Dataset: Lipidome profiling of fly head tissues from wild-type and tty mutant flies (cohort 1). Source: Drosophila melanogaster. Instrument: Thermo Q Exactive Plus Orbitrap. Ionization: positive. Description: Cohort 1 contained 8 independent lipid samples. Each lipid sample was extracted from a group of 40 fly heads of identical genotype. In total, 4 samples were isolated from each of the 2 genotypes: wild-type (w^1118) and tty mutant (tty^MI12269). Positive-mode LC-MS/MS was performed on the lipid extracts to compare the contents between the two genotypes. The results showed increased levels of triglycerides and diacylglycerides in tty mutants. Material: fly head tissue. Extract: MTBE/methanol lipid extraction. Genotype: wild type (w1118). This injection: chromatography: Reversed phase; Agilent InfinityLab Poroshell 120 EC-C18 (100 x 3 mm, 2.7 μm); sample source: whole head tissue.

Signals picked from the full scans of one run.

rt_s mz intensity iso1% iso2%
891 381.300 2.4e5 30 -
891 1056.296 1.4e5 - -
891 624.629 1.1e5 - -
891 922.771 1.1e5 70 -
891 762.660 1.1e5 - -
891 477.503 1.0e5 - -
891 698.666 8.2e4 - -
891 679.430 8.2e4 - -
891 805.675 7.7e4 - -
891 870.695 1.5e5 - -
891 702.567 1.0e5 67 -
891 582.555 8.4e4 - -
891 602.523 6.3e4 - -
891 449.472 6.2e4 - -
891 355.321 6.1e4 - -
891 830.686 6.1e4 - -
892 750.624 5.0e5 - -
892 607.567 3.0e5 - -
892 704.582 1.9e5 - -
892 613.462 9.6e4 53 -
892 1128.316 8.6e4 - -
892 612.629 6.6e4 - -
892 666.603 4.6e5 47 -
892 644.574 1.3e5 - -
892 712.609 7.9e4 - -
892 980.812 6.6e4 - -
893 654.602 6.5e5 52 -
893 739.664 4.2e5 - -
893 624.593 3.1e5 55 -
893 755.461 1.5e5 - -
893 771.654 7.4e4 - -
893 751.628 2.9e5 - -
893 852.541 2.3e5 - -
893 801.701 1.3e5 - -
893 804.649 1.3e5 - -
893 685.538 1.2e5 - -
893 580.603 1.1e5 - -
893 1129.317 8.4e4 86 -
893 464.374 6.9e4 - -
893 361.184 6.9e4 - -
894 712.681 1.5e5 - -
894 688.550 1.2e5 - -
894 563.577 7.7e4 - -
894 544.494 5.8e4 - -
895 805.652 8.3e4 - -
895 851.538 6.7e5 - -
895 781.675 4.0e5 - -
895 756.464 1.1e5 - -
895 720.577 7.4e4 - -
896 548.540 5.8e5 51 -
896 739.628 2.4e5 - -
896 800.698 2.0e5 - -
896 907.779 1.4e5 - -
896 673.538 9.7e4 - -
896 850.714 8.3e4 58 -
896 770.678 7.7e4 - -
896 846.695 7.0e4 - -
896 728.582 1.5e5 49 -
896 813.701 1.4e5 - -
896 594.618 8.9e4 - -
896 356.279 7.7e4 - -
896 902.745 7.1e4 - -
896 400.254 7.1e4 - -
896 435.456 6.5e4 - -
897 806.687 5.0e5 - -
897 768.672 4.5e5 - -
897 661.539 4.1e5 51 -
897 393.315 3.6e5 - -
897 820.703 3.5e5 49 -
897 712.646 2.5e5 51 -
897 713.685 8.0e4 - -
897 421.440 7.5e4 - -
897 948.787 7.1e4 - -
897 933.795 6.6e4 - -
897 876.765 6.4e4 - -
897 536.166 6.3e4 - -
897 756.672 1.9e5 49 -
897 728.667 1.6e5 - -
897 777.643 1.1e5 - -
897 724.588 8.0e4 - -
897 846.718 6.3e4 - -
897 664.697 6.2e4 - -
897 427.378 5.8e4 - -
898 839.753 1.3e5 - -
898 777.680 8.8e4 - -
898 738.625 4.1e5 - -
898 708.601 3.7e5 25 48
898 794.687 3.3e5 - -
898 807.690 3.1e5 - -
898 719.601 2.7e5 - -
898 365.320 2.6e5 33 -
898 1012.831 2.1e5 - -
898 375.305 1.8e5 - -
898 525.580 1.0e5 - -
898 1014.831 6.8e4 - -
898 479.393 6.7e4 - -
898 570.510 6.4e4 - -
898 861.737 6.1e4 - -
898 1164.702 6.0e4 - -
899 776.640 1.9e5 - -
